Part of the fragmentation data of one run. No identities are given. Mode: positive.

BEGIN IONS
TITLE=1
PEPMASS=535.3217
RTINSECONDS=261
535.325 100
533.316 37
519.325 11
517.309 9
516.293 10
515.278 10
499.274 8
477.280 12
419.176 10
364.185 9
337.091 8
309.168 18
300.164 8
291.156 11
279.163 11
277.147 9
267.158 9
255.132 8
251.121 10
249.144 19
229.122 8
228.118 9
226.081 9
225.082 8
191.099 9
173.092 8
165.086 9
153.094 9
149.129 9
137.106 9
128.063 13
118.072 10
110.071 11
99.042 9
95.083 10
85.059 8
END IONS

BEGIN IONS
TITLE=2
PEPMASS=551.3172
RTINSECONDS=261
551.318 100
549.356 20
549.299 80
548.294 18
539.175 9
533.320 15
519.329 11
517.236 10
515.345 10
505.262 9
487.302 10
433.226 17
393.199 10
391.205 14
349.193 12
337.102 12
335.195 11
309.160 11
306.194 12
303.192 11
293.092 9
291.161 10
241.140 9
235.992 14
231.136 9
229.119 10
227.129 13
226.113 12
205.119 15
193.083 13
172.080 9
171.106 14
167.145 9
133.083 14
119.956 11
115.955 20
END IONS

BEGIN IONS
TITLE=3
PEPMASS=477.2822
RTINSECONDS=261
477.278 100
475.312 7
475.262 36
461.259 6
459.267 5
457.275 7
441.181 6
439.251 5
375.152 6
357.228 5
349.154 7
335.211 5
319.237 6
309.114 5
308.163 5
285.206 5
277.148 6
275.123 5
273.179 5
268.155 13
249.092 6
245.185 6
225.151 6
223.133 6
221.190 8
221.116 5
217.137 5
215.064 9
211.131 12
211.088 6
210.157 5
191.099 5
151.075 5
137.061 6
123.048 10
99.041 7
END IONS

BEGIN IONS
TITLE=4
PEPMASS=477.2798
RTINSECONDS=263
477.279 100
475.337 9
475.266 70
459.254 16
441.212 11
439.265 9
421.276 9
405.168 15
394.222 10
382.122 10
361.177 9
357.204 10
307.217 12
299.144 12
297.192 9
293.210 9
289.132 12
279.140 10
277.143 10
262.111 10
253.095 11
251.162 13
247.092 9
238.162 10
231.143 14
229.044 11
221.145 13
211.128 9
209.152 9
197.127 10
196.093 9
181.087 10
167.107 12
162.063 14
161.136 11
123.073 10
END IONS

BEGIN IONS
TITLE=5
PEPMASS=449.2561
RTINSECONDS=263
449.250 100
447.270 16
447.235 13
431.248 8
429.306 6
429.219 7
411.159 7
397.288 6
387.201 8
362.165 5
351.215 6
334.168 7
333.168 6
332.114 6
309.167 14
299.101 7
298.112 7
293.132 6
292.208 6
292.160 6
281.156 7
261.102 6
249.103 5
247.132 13
217.141 6
216.154 9
213.160 8
207.149 7
207.041 5
193.113 7
167.114 8
164.114 7
152.077 8
145.096 8
121.037 5
113.025 6
END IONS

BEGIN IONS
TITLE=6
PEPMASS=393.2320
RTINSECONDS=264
393.230 100
391.242 11
391.210 28
377.244 22
356.234 13
350.242 11
341.210 13
331.186 10
302.106 11
300.195 11
289.151 10
284.149 10
267.160 14
233.108 12
233.074 11
227.169 12
217.160 16
217.129 11
179.106 12
177.049 12
173.060 11
167.033 15
165.133 16
165.094 12
156.028 11
149.094 15
139.113 13
133.101 12
123.083 11
121.104 16
113.132 16
109.064 17
105.078 15
99.045 11
97.103 13
95.088 15
END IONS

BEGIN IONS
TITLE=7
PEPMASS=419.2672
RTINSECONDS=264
417.253 75
417.227 100
402.284 32
401.252 55
387.253 32
383.240 34
352.134 33
347.133 40
344.096 37
302.132 48
290.174 35
263.100 32
249.145 40
233.095 36
227.125 38
225.111 72
215.135 44
213.105 50
203.125 41
199.134 37
197.016 41
187.142 43
182.095 40
181.123 31
171.101 36
167.071 49
149.024 33
141.094 38
140.044 31
123.037 38
113.096 59
111.046 38
105.038 46
104.071 37
101.061 40
99.043 38
END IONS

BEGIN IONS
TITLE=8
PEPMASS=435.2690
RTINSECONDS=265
435.268 100
433.251 70
433.210 10
433.161 7
420.241 6
419.199 5
418.258 4
417.263 6
341.189 4
321.213 8
319.156 5
308.153 5
295.192 5
295.145 6
285.102 4
281.098 4
277.197 4
267.201 5
261.174 4
256.109 4
243.077 4
229.001 4
225.114 4
215.139 6
211.099 7
209.084 10
193.076 4
191.142 6
172.993 7
165.050 6
164.130 6
139.044 4
125.092 5
123.049 4
113.098 7
85.059 6
END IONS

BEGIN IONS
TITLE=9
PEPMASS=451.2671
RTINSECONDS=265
451.267 100
449.260 89
433.261 12
432.330 10
431.249 18
391.212 14
367.193 10
351.213 29
334.210 10
333.201 23
313.131 16
300.130 10
299.126 18
293.168 11
291.153 12
281.200 13
271.098 10
265.183 10
250.159 14
249.143 17
239.113 12
237.177 13
237.143 19
235.049 10
229.159 17
209.163 11
195.093 11
191.100 17
183.105 14
173.095 15
140.084 11
139.047 12
125.097 13
123.082 11
107.087 17
84.053 15
END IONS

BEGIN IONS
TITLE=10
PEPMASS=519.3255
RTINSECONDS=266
519.330 100
517.297 69
503.312 33
501.263 12
484.247 13
463.260 14
428.297 12
386.219 12
375.253 19
373.240 16
329.172 14
323.131 13
320.827 12
319.205 14
309.169 11
305.138 15
295.153 15
272.175 13
263.122 12
262.062 12
253.172 17
251.191 14
249.149 23
249.110 17
243.176 13
236.117 14
227.132 13
225.107 12
223.134 24
223.095 12
223.027 13
215.156 12
203.065 13
192.059 14
176.997 12
95.081 15
END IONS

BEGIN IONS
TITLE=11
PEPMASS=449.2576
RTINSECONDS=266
449.255 100
447.229 18
434.288 3
417.245 3
415.240 3
393.229 3
389.184 3
366.219 3
351.212 4
343.215 3
333.236 3
331.201 3
293.166 4
291.131 3
289.177 3
269.174 3
266.158 4
265.170 3
257.146 3
245.154 3
243.115 3
229.156 4
229.045 6
225.102 4
213.120 3
205.118 3
203.138 3
183.098 10
179.046 4
165.094 3
162.070 3
161.098 3
149.128 3
143.104 4
99.043 3
95.083 7
END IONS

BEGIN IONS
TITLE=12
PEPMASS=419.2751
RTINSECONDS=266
419.270 100
417.255 28
417.225 54
403.224 12
402.250 11
401.238 11
399.229 11
386.219 11
385.168 12
384.242 12
383.210 11
377.271 13
376.228 11
371.174 15
341.134 17
303.111 12
301.066 17
300.166 13
284.146 15
266.141 14
263.086 12
261.109 19
250.053 11
229.144 18
220.096 11
217.081 11
207.103 16
206.095 13
201.051 14
193.120 21
184.079 12
168.078 12
167.070 26
165.082 11
123.118 11
123.042 13
END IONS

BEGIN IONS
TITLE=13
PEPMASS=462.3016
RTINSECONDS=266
460.221 59
443.271 68
427.315 51
426.253 52
425.254 50
413.253 53
405.331 51
397.263 51
367.292 59
361.234 51
357.318 65
335.171 65
307.154 66
292.237 53
261.148 58
259.198 52
251.116 86
245.131 100
244.195 58
241.109 58
241.076 55
227.125 59
219.097 58
213.163 66
211.135 50
203.088 51
201.141 56
188.121 53
179.101 50
175.068 57
162.071 60
156.106 50
133.100 49
107.087 73
101.060 83
83.048 55
END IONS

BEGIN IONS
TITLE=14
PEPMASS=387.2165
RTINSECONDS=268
387.215 100
385.148 4
385.041 6
383.205 5
372.240 5
371.273 6
369.266 5
367.254 4
353.172 4
333.236 4
323.220 6
313.196 4
283.172 4
277.211 4
276.207 6
269.019 7
266.135 3
256.139 4
250.025 4
249.149 6
248.126 5
230.139 11
229.149 6
221.170 4
211.138 4
205.170 5
199.137 7
187.093 4
182.122 4
169.048 5
163.067 4
133.094 6
123.082 3
115.951 6
107.083 15
99.048 5
END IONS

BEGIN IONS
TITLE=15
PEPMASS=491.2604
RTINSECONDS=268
491.262 100
489.250 98
489.176 46
475.273 24
473.256 35
455.258 22
450.274 22
448.285 31
435.074 23
429.270 23
378.221 35
361.221 28
359.264 29
353.127 22
335.178 66
333.093 26
331.212 23
330.133 25
311.166 22
293.204 26
290.179 23
281.180 23
279.229 27
273.125 23
261.112 27
251.162 40
246.133 22
245.133 34
238.145 22
235.081 23
229.136 22
212.165 23
198.102 26
181.129 24
145.104 33
95.052 33
END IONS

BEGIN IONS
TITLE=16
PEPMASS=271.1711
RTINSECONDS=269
271.171 100
269.167 2
255.155 7
255.124 3
253.162 13
242.947 5
229.232 8
229.213 8
227.123 6
211.209 3
211.135 3
211.038 3
207.166 6
189.162 7
175.146 5
173.089 4
121.100 12
109.098 5
107.084 4
99.122 2
97.066 4
95.044 4
93.064 4
END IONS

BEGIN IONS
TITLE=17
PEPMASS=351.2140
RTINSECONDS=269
351.212 100
349.268 4
349.197 19
333.232 8
333.180 5
332.239 3
331.188 5
321.116 5
306.289 5
300.190 7
291.188 2
291.115 5
283.160 3
272.230 5
261.106 6
245.189 7
245.149 7
233.085 4
225.112 7
211.130 11
209.156 7
205.157 5
189.111 5
180.099 6
159.115 6
151.113 6
127.078 10
101.096 11
END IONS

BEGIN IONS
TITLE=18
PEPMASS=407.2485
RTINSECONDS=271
407.252 100
405.232 9
390.238 3
388.238 3
387.176 4
371.289 3
371.239 4
369.260 5
365.937 3
363.261 3
335.185 2
325.155 3
310.159 2
295.250 2
289.106 4
286.122 3
274.152 3
271.018 4
267.119 4
249.143 3
233.072 2
224.144 4
215.186 3
215.082 4
209.157 2
199.067 3
195.144 4
193.081 3
192.072 3
191.108 5
189.124 3
181.083 4
167.109 3
147.082 4
139.050 18
115.086 4
END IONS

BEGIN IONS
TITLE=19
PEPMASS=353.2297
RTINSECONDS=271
353.226 87
351.212 100
351.134 6
337.167 7
335.257 6
335.212 6
333.196 6
326.196 5
324.931 7
323.176 8
304.085 12
303.205 8
303.183 12
288.195 10
283.074 7
281.135 6
263.114 5
259.935 9
248.048 4
223.138 9
216.099 6
203.029 7
201.161 10
196.108 7
181.123 6
179.140 6
177.122 3
171.098 7
157.098 11
139.047 7
91.058 8
END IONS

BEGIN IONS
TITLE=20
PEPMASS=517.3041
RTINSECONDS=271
517.304 100
515.297 79
515.238 88
514.213 28
502.298 27
500.307 30
483.336 27
436.996 28
427.159 28
424.297 28
401.167 26
400.220 40
375.210 36
363.218 31
363.177 33
353.192 26
330.257 31
303.211 31
269.077 35
261.116 31
259.122 34
251.163 32
249.149 35
248.164 31
239.061 30
238.165 32
234.082 38
221.090 64
215.132 38
185.088 29
179.066 46
160.108 29
143.110 33
127.078 30
112.052 33
99.045 39
END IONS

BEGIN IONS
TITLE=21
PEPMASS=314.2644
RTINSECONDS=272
314.262 18
296.271 23
296.243 34
295.206 12
283.091 23
280.256 14
279.271 17
279.230 17
278.236 100
278.195 11
277.249 18
277.207 17
277.173 14
276.257 14
260.257 24
259.238 18
258.234 13
255.080 18
248.225 21
245.058 21
211.136 13
199.059 11
195.162 12
194.140 12
186.118 11
181.067 11
169.098 11
166.148 13
165.120 13
157.143 11
154.113 12
149.056 23
147.073 26
136.118 17
115.094 12
113.050 16
END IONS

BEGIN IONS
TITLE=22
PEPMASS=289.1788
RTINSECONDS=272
287.254 50
284.185 9
272.209 16
272.180 11
271.228 12
271.189 100
271.157 66
270.262 12
270.225 26
269.138 8
260.097 11
255.072 13
238.140 12
237.210 11
234.209 13
228.213 14
227.213 28
226.208 64
226.119 13
225.876 8
225.122 8
215.171 17
189.165 8
181.082 11
175.124 17
172.005 12
164.025 9
161.107 18
147.113 13
139.019 23
137.123 6
95.086 12
93.069 13
END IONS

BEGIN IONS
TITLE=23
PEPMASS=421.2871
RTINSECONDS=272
419.336 22
419.273 66
419.233 100
405.215 20
404.292 17
403.294 22
403.257 34
380.056 22
375.224 18
375.188 18
370.159 22
364.189 21
337.172 23
331.246 20
323.164 19
322.209 18
279.165 18
277.104 26
273.146 20
263.158 20
249.150 30
245.150 18
235.110 23
233.112 22
225.095 25
225.067 17
211.095 19
203.059 18
193.117 17
192.142 20
179.105 22
171.141 28
149.140 23
143.109 21
137.088 26
127.159 18
END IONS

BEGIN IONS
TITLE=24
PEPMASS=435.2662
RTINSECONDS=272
435.264 100
433.338 3
433.249 16
433.205 11
417.317 5
414.213 3
399.279 5
383.165 4
377.223 3
349.201 4
335.230 4
335.179 3
318.171 4
310.218 3
297.122 3
290.208 3
281.030 4
280.083 3
272.138 3
263.157 5
263.106 5
239.169 3
215.121 3
213.009 3
209.052 3
203.122 3
198.105 4
195.065 4
183.149 3
178.149 3
176.162 3
174.070 6
169.084 4
168.086 4
167.063 3
161.077 4
END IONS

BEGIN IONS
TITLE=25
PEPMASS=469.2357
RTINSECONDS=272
467.319 29
467.246 95
467.209 100
454.254 31
450.231 38
413.180 31
375.284 29
369.192 44
354.237 29
339.242 36
333.198 33
322.135 40
318.130 28
313.175 39
309.214 36
308.184 37
286.203 30
284.064 33
280.170 28
276.186 31
259.145 59
249.168 40
247.142 40
244.122 32
243.111 28
239.073 29
235.053 38
227.115 48
194.094 34
189.105 34
171.094 36
165.124 43
143.114 28
123.041 31
95.059 47
81.067 61
END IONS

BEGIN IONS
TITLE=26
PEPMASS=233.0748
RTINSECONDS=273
231.238 27
217.104 92
215.040 100
173.093 67
END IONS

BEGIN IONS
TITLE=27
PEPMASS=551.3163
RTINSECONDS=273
549.389 18
549.359 29
549.304 100
548.393 16
536.363 17
535.337 16
533.313 20
531.268 20
517.332 18
453.932 16
447.258 18
436.262 16
435.258 17
409.232 18
393.237 23
391.203 31
389.844 19
363.239 16
351.250 16
349.178 18
345.185 16
335.182 23
323.119 16
308.150 16
296.086 21
292.172 17
251.127 31
250.130 19
247.929 18
247.132 24
240.078 18
221.131 24
154.093 16
141.092 19
101.058 21
86.095 18
END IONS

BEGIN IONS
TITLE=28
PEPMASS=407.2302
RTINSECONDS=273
405.239 100
405.193 69
405.150 41
405.033 29
389.259 27
387.249 29
371.210 25
363.231 28
354.015 35
334.235 30
333.204 25
315.229 31
314.185 21
296.119 19
293.234 20
292.123 26
290.102 33
284.143 20
269.122 23
255.243 40
251.213 24
249.157 38
240.065 44
233.106 33
227.194 17
225.145 51
224.114 34
219.114 27
217.131 45
203.110 25
203.047 29
201.121 35
198.003 41
172.127 31
169.092 32
126.106 30
END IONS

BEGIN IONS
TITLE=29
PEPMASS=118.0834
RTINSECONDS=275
118.085 100
95.029 16
END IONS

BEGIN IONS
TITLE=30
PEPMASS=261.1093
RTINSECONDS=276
261.111 100
244.202 15
243.745 4
242.053 3
225.185 9
215.061 7
201.106 10
173.053 9
156.062 11
149.060 7
END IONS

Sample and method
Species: Homo sapiens
Acquired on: maXis
Preparation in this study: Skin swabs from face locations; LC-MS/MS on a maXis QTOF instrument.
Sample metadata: treatment: no cleanser (washout, water only); material: facial skin swab; time: end of washout, week 4
Data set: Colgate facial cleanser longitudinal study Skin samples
